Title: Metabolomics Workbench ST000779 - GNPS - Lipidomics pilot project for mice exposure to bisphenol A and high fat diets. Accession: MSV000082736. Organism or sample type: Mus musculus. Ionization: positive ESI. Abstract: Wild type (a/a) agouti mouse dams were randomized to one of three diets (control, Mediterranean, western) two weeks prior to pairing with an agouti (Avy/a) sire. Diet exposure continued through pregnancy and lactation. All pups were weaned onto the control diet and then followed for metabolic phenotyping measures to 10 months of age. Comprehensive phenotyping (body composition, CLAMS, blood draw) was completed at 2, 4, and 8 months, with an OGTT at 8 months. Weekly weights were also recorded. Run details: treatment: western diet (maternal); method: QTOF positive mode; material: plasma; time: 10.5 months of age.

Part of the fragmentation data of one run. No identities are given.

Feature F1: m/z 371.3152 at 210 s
116.9684 12
184.8553 4
195.0362 100
268.9524 9
285.2824 3
295.0041 3
309.2801 19
310.9970 12
329.0086 22
341.3070 92
353.0446 6
371.3177 5

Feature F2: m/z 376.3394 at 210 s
57.0732 3
71.0879 3
95.0860 2
195.0365 5
267.2695 22
285.2804 5
341.3070 100
359.3177 45
371.0556 9
376.3442 3

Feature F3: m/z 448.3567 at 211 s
195.0354 2
217.0189 100
341.3085 12
381.2995 11
411.0479 19
413.3281 12
431.3373 8

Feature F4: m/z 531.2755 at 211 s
119.0873 14
133.0648 15
217.0179 100
341.3086 80
381.2973 20
395.3194 14
397.2133 23
411.0490 47
413.3300 82
429.0496 13
431.3387 60
448.3661 22
448.9969 16
531.2765 87

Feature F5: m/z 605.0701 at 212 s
217.0184 100
341.3085 7
381.2987 6
411.0479 71
413.3292 8
429.0455 7
431.3368 3
448.3698 4
448.9998 3
531.2782 23
531.3913 4
531.4391 7
587.0539 7
605.0677 9

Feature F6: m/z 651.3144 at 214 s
232.9837 8
250.9935 8
269.0043 10
293.0038 2
311.0134 3
325.0307 12
341.3065 4
365.3247 100
517.2554 65
573.2776 2
591.2921 100
651.3117 53

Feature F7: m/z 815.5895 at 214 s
323.2254 12
341.2372 11
397.2620 9
415.2734 5
457.2846 89
517.2548 6
591.2930 9
651.3154 5
663.5231 8
681.5367 9
755.5732 34
815.5947 100

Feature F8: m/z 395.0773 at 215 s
98.9400 3
140.9860 8
148.8891 2
158.9958 3
201.0437 100
218.0514 3
219.0546 93
250.9901 4
269.0099 2
312.0193 2
395.0727 70

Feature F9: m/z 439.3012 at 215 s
201.0446 8
219.0546 14
261.1000 1
269.0070 1
270.0124 1
324.1979 1
324.2253 1
342.2404 1
395.0732 17
395.1878 1
395.2770 3
395.3042 1
398.2598 1
439.3037 100

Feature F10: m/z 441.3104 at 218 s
175.0456 10
267.2726 3
341.3096 2
343.3089 8
382.1034 3
383.3057 100
399.3129 5
441.3076 19

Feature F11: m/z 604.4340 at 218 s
131.0020 2
184.0725 9
223.0482 11
245.1582 17
323.2271 51
341.2374 50
341.3059 7
359.2468 3
378.2894 100
397.2666 3
415.2744 35
557.3286 5
557.4413 69
604.4339 64

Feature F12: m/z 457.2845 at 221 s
323.2265 46
341.2378 33
381.2994 100
397.2648 8
457.2851 64

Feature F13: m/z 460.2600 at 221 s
323.2270 48
341.2380 100
359.2479 6
381.2981 45
397.2664 10
457.2855 68
457.3528 2
460.2594 23

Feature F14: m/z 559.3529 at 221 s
201.0436 55
219.0536 29
323.2265 30
325.2369 4
341.2376 100
355.2513 3
359.2485 6
365.3254 17
381.2985 32
397.2651 8
457.2844 55
457.3508 3
460.2615 36
559.3546 100

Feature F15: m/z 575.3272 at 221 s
201.0442 5
217.0177 100
219.0549 7
341.2367 7
365.3242 3
381.2974 10
457.2861 6
460.2604 3
559.3537 17
575.3278 24

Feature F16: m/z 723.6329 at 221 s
217.0176 43
364.3228 2
365.3248 100
381.3012 6
559.3557 4
575.3282 15
723.6327 29

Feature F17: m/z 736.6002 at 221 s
217.0172 7
341.3055 14
342.3094 22
343.3120 12
359.3168 25
360.3188 34
361.3219 21
365.3251 100
376.3422 13
377.3463 26
378.3485 16
575.3264 9
723.5488 8
723.6330 23

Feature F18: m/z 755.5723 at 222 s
323.2261 16
341.2363 9
341.3053 6
342.3078 6
343.3141 5
360.3203 9
361.3266 5
365.3245 6
397.2652 5
415.2742 22
663.5255 27
681.5341 25
723.6341 5
755.5737 100

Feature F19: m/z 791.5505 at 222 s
184.0721 3
323.2265 10
341.2371 7
378.2895 2
397.2640 8
415.2734 10
433.2384 7
489.3081 1
557.4465 2
663.5248 15
681.5367 18
755.5729 35
773.5535 1
791.5543 100

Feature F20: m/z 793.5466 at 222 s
323.2256 16
341.2362 14
378.2888 4
397.2621 14
415.2745 16
433.2380 7
435.2383 6
557.4413 4
663.5254 24
681.5353 31
755.5729 43
757.5814 5
791.5530 94
793.5478 100

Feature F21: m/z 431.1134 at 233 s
116.9675 3
195.0355 66
237.0831 100
267.2683 4
341.3060 21
359.3189 3
431.1118 5

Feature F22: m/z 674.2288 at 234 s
195.0359 19
268.9502 3
310.9959 5
329.0078 16
353.0402 4
371.0553 100
441.9855 3
557.1664 4
565.0837 9
614.1828 22
616.1791 85
618.0100 2
674.2338 17

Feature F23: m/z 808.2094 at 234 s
329.0110 2
371.0553 12
441.9904 2
555.1683 2
557.1614 3
614.1840 100
616.1796 76
674.2297 13
808.2144 100

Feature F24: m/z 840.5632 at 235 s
184.0730 5
557.1676 4
616.1797 100
810.2086 43
822.5691 5

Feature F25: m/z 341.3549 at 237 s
57.0725 4
71.0877 1
130.1582 7
156.1381 3
165.0697 1
172.9424 1
214.9523 1
232.9664 1
259.0647 4
267.2690 1
274.9798 1
285.2819 2
299.2575 1
341.3537 100

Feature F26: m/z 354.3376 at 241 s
88.0773 8
148.8882 2
149.0230 22
177.0060 1
177.0472 2
196.9220 2
201.0478 7
205.0858 2
219.0579 15
279.0946 44
279.1562 2
279.1726 1
279.2140 2
354.3380 100

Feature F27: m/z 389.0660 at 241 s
116.9689 12
134.9789 2
195.0370 100
329.0089 2
354.3396 3
371.0563 21
389.0670 6

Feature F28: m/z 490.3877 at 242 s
100.1126 17
195.0411 3
269.0063 8
301.1396 5
311.0205 5
329.0273 4
353.0520 4
371.0553 5
413.2698 100
422.3597 5
439.2786 4
439.3402 57
439.3703 5
490.3872 23

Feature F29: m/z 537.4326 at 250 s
59.0637 22
238.9990 11
279.1977 15
338.3461 14
383.3131 17
395.3145 12
419.3512 26
423.3114 51
437.2585 10
437.3245 73
461.3633 26
479.0005 10
479.3708 100
537.4256 46

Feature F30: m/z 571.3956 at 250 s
293.2190 20
395.3064 12
413.2701 12
419.3536 28
423.3055 52
437.3233 63
461.3642 27
462.3670 12
479.3546 18
479.3766 67
498.1488 15
498.1735 16
537.4214 79
571.3922 100
